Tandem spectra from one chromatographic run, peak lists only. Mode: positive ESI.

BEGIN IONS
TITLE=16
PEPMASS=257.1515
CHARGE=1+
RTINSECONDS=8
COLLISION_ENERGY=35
90.0916 2
123.0110 1
212.0945 100
212.1280 2
212.1748 1
END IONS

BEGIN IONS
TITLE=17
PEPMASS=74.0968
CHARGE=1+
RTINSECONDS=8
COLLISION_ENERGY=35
74.0606 3
74.0969 100
74.1129 2
END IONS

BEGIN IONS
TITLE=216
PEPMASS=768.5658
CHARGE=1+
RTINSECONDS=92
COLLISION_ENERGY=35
57.0704 4
184.0727 1
263.0458 15
319.1082 60
320.1107 1
375.1707 100
375.2496 1
376.1740 2
431.2336 3
END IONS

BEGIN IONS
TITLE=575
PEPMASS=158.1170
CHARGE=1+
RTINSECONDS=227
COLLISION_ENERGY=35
158.0649 1
158.0952 1
158.1171 100
158.1452 1
158.1521 1
158.1749 1
END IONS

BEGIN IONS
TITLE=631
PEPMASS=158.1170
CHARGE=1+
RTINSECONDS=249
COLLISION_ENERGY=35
158.0651 2
158.0952 1
158.1171 100
158.1449 1
158.1760 1
END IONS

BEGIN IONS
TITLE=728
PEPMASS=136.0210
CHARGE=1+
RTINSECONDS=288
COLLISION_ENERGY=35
55.9910 87
59.8994 86
65.9309 89
90.0064 100
END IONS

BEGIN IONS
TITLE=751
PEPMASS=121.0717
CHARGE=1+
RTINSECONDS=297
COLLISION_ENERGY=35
53.0195 14
61.0406 68
62.0436 100
63.0446 47
END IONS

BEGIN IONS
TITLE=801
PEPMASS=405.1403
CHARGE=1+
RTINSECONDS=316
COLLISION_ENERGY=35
132.0804 1
144.0805 2
146.0597 13
159.0912 3
187.9997 1
188.0340 1
188.0701 100
188.0978 1
205.0966 6
END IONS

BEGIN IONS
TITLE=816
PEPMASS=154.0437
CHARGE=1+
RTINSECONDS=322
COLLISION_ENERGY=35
62.9850 13
103.1909 14
108.2495 14
110.0714 100
138.8473 13
END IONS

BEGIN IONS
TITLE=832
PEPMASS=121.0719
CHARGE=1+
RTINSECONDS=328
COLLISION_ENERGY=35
54.6640 57
55.9678 57
56.5740 60
66.2958 57
66.8664 63
72.5783 55
73.2025 77
89.9192 57
91.2844 100
91.2893 77
91.4141 65
118.8212 63
END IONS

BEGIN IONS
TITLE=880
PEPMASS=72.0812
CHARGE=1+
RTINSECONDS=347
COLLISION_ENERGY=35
53.0392 3
55.0549 16
56.0500 3
57.0580 26
72.0813 100
END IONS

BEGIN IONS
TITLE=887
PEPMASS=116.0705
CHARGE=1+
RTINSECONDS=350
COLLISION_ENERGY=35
70.0657 100
116.0706 47
END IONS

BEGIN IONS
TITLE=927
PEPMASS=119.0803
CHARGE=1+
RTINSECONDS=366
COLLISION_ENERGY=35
70.0658 2
71.0688 5
72.0723 100
73.0756 28
73.0845 15
91.0544 6
119.0811 66
END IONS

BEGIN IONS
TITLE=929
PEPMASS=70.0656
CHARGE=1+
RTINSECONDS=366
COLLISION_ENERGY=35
68.0500 1
70.0657 100
END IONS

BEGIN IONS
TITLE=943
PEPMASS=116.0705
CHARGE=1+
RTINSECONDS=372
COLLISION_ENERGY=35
70.0657 100
116.0706 48
END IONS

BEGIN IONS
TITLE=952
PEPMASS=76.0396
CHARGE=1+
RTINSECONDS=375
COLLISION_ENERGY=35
51.0549 55
53.3540 53
56.0512 58
57.7180 61
59.6613 51
68.2693 54
76.0398 100
END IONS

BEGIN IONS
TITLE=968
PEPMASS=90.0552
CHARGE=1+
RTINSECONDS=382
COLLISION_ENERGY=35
72.0812 100
90.0556 23
END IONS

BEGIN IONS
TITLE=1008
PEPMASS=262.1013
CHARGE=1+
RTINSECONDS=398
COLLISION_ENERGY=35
81.0451 13
85.0285 1
127.0129 2
127.0500 100
128.0536 11
136.0593 1
END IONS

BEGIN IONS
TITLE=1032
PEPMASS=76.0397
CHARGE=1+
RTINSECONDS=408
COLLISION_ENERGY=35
50.6358 18
50.6880 19
58.9957 44
59.8828 22
60.5062 21
69.9644 21
70.0512 23
76.0399 100
END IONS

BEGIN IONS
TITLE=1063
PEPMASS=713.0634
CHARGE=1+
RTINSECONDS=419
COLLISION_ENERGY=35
71.0375 6
73.0344 1
88.0639 9
90.0607 4
126.0371 1
176.9773 1
177.0431 88
177.1018 1
178.9730 1
179.0145 2
179.0401 100
179.0733 1
179.0992 1
181.0371 24
212.0941 1
230.0465 2
232.0431 2
283.0487 7
285.0459 18
287.0429 12
289.0392 1
336.0525 1
338.0496 2
340.0450 3
END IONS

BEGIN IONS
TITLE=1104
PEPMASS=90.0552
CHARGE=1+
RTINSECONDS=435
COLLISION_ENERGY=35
58.0293 5
65.5059 4
90.0552 100
END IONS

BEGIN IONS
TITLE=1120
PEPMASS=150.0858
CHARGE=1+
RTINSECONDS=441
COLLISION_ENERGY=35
86.0306 1
86.0514 65
87.0548 11
103.0778 6
104.0619 2
133.0193 2
133.0596 100
133.1054 1
150.0861 8
END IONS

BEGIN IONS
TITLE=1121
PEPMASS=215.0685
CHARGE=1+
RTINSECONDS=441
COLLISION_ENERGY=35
90.0552 100
90.0775 2
108.0114 1
126.0217 20
END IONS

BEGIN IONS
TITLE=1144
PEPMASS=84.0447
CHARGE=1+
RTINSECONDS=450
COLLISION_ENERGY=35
56.0501 14
84.0447 100
END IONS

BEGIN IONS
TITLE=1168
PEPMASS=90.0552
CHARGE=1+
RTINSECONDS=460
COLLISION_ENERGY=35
72.0814 29
79.0650 8
90.0553 100
END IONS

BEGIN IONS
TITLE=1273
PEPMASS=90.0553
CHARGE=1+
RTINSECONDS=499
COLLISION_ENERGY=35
50.2880 23
71.4214 24
72.0816 100
73.1890 26
END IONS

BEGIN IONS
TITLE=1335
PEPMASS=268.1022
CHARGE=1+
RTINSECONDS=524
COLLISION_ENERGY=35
64.0092 32
93.8988 41
106.0501 100
114.1210 35
127.0387 35
136.0627 50
184.1113 36
END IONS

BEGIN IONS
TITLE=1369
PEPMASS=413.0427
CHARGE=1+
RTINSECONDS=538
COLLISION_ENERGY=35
66.9507 1
71.9863 1
107.9091 1
167.0666 2
183.0987 2
185.0775 2
201.1076 2
209.0783 1
211.0562 3
217.0661 2
227.0527 2
227.0874 6
229.0666 8
243.0828 2
245.0980 2
249.8612 2
253.0675 2
255.0461 12
261.0940 4
271.0765 12
273.0561 4
287.0733 7
289.0876 21
297.0558 5
315.0316 2
315.0662 100
328.3928 2
331.1369 2
END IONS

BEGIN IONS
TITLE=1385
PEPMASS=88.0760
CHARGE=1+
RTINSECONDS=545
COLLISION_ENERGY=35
51.3842 9
52.3788 8
68.5167 10
72.0814 100
73.0656 28
END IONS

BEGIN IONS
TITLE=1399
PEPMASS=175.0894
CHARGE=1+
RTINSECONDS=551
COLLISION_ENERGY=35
55.1052 36
60.3858 42
62.4387 47
80.1473 39
80.3674 52
113.0718 58
138.1528 42
159.0765 100
END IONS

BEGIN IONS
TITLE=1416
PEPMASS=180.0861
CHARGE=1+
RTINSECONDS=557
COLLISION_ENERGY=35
85.0291 72
110.0609 87
127.0385 84
162.0751 100
169.1566 68
END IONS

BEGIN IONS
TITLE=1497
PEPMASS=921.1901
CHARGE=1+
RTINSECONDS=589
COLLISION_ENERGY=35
70.0659 2
86.0967 4
110.0713 2
120.0807 2
129.1026 2
132.0655 17
135.9735 2
138.0546 3
160.0600 100
215.0318 2
247.0919 5
268.1326 2
293.0970 39
533.0432 2
END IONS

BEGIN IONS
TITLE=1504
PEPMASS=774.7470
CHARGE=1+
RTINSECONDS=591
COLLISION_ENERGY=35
55.0448 66
87.9193 100
145.9866 89
161.0144 72
259.9874 80
401.1633 85
525.7501 89
END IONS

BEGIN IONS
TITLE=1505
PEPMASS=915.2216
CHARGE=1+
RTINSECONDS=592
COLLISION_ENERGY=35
70.0658 2
138.0553 4
225.0547 4
243.0434 3
243.0631 11
261.0771 7
269.0441 5
287.0540 43
305.0645 50
305.0975 3
331.0440 100
331.0840 4
349.0560 9
437.0477 2
525.0457 2
749.9759 3
779.6733 3
END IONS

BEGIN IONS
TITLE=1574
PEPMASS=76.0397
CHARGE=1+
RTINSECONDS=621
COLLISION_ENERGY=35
65.9690 77
66.1763 75
76.0399 100
END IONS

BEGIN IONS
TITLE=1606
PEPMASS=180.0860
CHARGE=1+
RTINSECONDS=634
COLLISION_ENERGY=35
50.8269 71
62.7592 70
64.4166 77
113.5037 85
138.5851 93
163.9582 91
171.9989 100
END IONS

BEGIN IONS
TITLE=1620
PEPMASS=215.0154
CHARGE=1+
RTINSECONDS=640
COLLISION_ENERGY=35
69.0566 5
119.0600 5
169.0112 7
215.0156 100
END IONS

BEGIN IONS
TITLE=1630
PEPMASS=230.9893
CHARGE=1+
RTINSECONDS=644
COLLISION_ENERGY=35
66.2279 35
66.2724 43
99.4976 40
119.6772 42
141.0002 94
158.0264 100
203.8102 39
END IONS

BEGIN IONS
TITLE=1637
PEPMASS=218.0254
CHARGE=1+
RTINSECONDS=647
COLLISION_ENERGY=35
65.0024 18
109.0275 19
176.9607 100
218.0254 92
END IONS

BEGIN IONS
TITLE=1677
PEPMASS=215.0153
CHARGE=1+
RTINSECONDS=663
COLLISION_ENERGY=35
54.4318 18
82.6335 22
91.2857 41
113.2633 22
129.7263 24
135.4191 28
139.8284 21
215.0162 100
END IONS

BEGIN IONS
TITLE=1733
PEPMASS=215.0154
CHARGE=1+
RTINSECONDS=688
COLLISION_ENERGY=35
85.9086 41
116.0872 49
215.0172 100
END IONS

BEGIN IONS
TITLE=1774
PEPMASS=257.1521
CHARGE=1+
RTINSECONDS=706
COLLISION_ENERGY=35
90.0917 1
123.0113 1
194.1367 1
212.0945 100
END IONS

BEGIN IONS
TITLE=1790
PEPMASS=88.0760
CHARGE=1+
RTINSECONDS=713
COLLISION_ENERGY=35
52.1267 26
54.5310 27
55.5470 22
56.2357 25
56.2623 29
61.4761 31
72.0815 100
END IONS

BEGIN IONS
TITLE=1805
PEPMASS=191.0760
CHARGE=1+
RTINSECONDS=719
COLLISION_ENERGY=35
59.0497 4
84.0812 100
84.1023 2
117.0737 1
128.0702 8
129.1021 4
130.0861 69
147.1127 12
191.0763 64
END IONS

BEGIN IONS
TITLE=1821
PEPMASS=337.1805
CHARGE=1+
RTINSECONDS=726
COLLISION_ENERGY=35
191.0007 1
191.0762 100
191.1052 2
191.1421 1
END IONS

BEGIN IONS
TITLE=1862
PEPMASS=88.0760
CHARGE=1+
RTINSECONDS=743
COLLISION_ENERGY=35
57.6198 22
61.9806 21
70.8036 24
72.0814 100
END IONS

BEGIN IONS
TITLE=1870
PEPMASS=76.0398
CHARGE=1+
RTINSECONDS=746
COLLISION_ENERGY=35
54.0028 74
56.9177 73
60.3101 100
65.3387 76
76.0399 83
END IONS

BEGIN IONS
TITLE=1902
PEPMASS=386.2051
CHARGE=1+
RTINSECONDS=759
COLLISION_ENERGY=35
60.0564 4
70.0658 3
116.0706 8
130.0977 4
157.1082 2
158.0922 6
175.0593 2
175.1186 100
212.0946 79
242.1775 1
350.6588 1
END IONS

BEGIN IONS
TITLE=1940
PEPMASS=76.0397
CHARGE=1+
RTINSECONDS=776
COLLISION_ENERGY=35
51.2645 52
76.0400 100
END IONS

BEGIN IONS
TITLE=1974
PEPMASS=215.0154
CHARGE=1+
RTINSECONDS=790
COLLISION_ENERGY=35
50.3340 70
54.7928 66
56.7868 67
94.9890 95
116.6281 100
148.6996 88
183.9507 95
END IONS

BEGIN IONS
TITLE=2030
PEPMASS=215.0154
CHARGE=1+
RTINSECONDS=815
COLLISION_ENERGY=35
193.2438 88
206.1509 100
215.0158 88
END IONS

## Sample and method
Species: Mus musculus
Acquired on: Thermo Q Exactive Orbitrap
Sample: time: embryonic day 18; genotype: Akita diabetic dam; health: diabetic pregnancy (hyperglycemic); treatment: 13C-glucose infusion of dam for 3 hours; material: maternal serum
Title: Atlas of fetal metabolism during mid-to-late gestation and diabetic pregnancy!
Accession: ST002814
